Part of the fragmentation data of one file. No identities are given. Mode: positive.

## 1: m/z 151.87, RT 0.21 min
63.91: 23%
88.93: 64%
110.94: 100%
125.83: 8%
133.04: 9%
134.08: 6%
134.99: 67%
137.85: 45%
146.80: 62%

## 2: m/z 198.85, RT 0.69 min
110.92: 38%
124.91: 9%
130.88: 21%
139.00: 11%
153.95: 5%
162.77: 51%
166.13: 6%
167.01: 100%
180.04: 6%
181.02: 24%

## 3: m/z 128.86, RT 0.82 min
88.95: 5%
107.95: 5%
110.96: 14%
114.41: 50%
116.79: 92%
123.33: 100%
125.82: 68%

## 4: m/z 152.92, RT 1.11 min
68.92: 10%
88.97: 100%
110.95: 15%
120.99: 11%
125.82: 9%
134.99: 37%
137.98: 49%
138.55: 2%
146.75: 100%

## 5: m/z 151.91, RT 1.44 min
63.88: 22%
88.84: 95%
110.89: 100%
116.90: 6%
125.83: 7%
133.01: 6%
134.98: 50%
137.95: 61%
146.75: 90%

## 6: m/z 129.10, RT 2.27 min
68.91: 3%
73.95: 25%
82.96: 7%
89.00: 3%
110.96: 20%
114.42: 56%
116.88: 80%
117.45: 3%
123.30: 100%
125.82: 63%

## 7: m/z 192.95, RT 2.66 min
118.96: 5%
133.00: 19%
134.96: 20%
148.00: 16%
156.78: 100%
157.55: 3%
174.95: 6%

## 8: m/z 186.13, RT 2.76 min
98.87: 5%
104.89: 15%
151.00: 2%
152.97: 14%
154.96: 3%
167.05: 4%
168.89: 100%

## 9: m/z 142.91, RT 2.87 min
59.96: 2%
97.00: 4%
110.96: 22%
121.41: 6%
122.50: 3%
124.96: 21%
130.26: 100%
131.09: 29%

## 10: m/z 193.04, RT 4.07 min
132.96: 27%
135.01: 38%
148.04: 32%
156.79: 100%
157.37: 15%
175.05: 20%
180.36: 4%

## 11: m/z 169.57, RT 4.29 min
68.96: 5%
94.93: 16%
98.95: 3%
108.99: 17%
123.02: 56%
137.00: 16%
151.03: 100%
152.00: 8%

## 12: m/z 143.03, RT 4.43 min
59.87: 6%
97.04: 5%
110.94: 36%
122.50: 6%
123.95: 5%
124.98: 42%
130.27: 100%
131.19: 41%
131.87: 5%

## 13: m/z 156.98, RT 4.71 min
109.97: 32%
111.96: 3%
123.96: 4%
124.96: 100%
139.04: 10%

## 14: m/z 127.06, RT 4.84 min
80.91: 4%
84.95: 8%
94.96: 11%
108.96: 100%
114.85: 24%
115.82: 4%

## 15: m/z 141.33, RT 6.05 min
59.91: 2%
68.91: 3%
74.99: 4%
95.01: 9%
97.01: 6%
120.59: 4%
123.00: 30%
129.34: 100%
129.94: 11%

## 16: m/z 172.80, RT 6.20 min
90.88: 5%
104.92: 16%
137.03: 3%
151.91: 12%
155.00: 5%
160.61: 100%
161.20: 8%

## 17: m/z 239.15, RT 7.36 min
110.90: 57%
122.99: 65%
139.00: 5%
179.05: 34%
181.04: 33%
193.08: 46%
207.00: 21%
221.10: 100%

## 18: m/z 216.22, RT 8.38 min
68.92: 100%
110.95: 12%
171.96: 11%
180.05: 85%
180.86: 29%
183.01: 22%
198.09: 5%
199.02: 83%

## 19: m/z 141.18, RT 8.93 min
73.98: 53%
75.00: 2%
95.00: 8%
95.98: 67%
97.01: 5%
120.50: 5%
122.97: 22%
129.29: 100%
129.97: 10%

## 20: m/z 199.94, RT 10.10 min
111.00: 15%
124.91: 4%
130.92: 34%
138.96: 10%
167.02: 100%
181.00: 20%
187.77: 8%

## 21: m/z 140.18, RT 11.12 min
68.94: 5%
73.91: 93%
95.89: 100%
96.94: 5%
120.96: 11%

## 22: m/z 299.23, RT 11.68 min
134.92: 12%
211.03: 67%
225.02: 23%
243.05: 14%
253.04: 6%
255.09: 3%
271.04: 100%
281.08: 25%

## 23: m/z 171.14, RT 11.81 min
109.91: 5%
111.00: 23%
124.05: 11%
124.96: 31%
138.96: 100%
152.96: 54%

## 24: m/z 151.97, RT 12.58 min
63.89: 27%
88.88: 68%
110.85: 100%
116.96: 2%
125.83: 7%
134.04: 6%
134.98: 56%
137.94: 47%
146.76: 65%

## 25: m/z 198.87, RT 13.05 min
110.98: 95%
125.00: 5%
130.88: 36%
138.95: 12%
154.00: 15%
162.75: 51%
167.00: 100%
180.05: 8%
181.06: 43%

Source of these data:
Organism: Dunaliella tertiolecta
Mass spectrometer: LTQ FT
Preparation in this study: Samples collected on wafers and analysed by nanoDESI-MS on an LTQ FT, in two m/z ranges (100-500 and 500-2000).
This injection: method: nanoDESI, m/z 100-500; material: algae culture
Dataset: Microbial Sea Water Aerosol Wafer Collection NanoDESI-MS (CAICE)
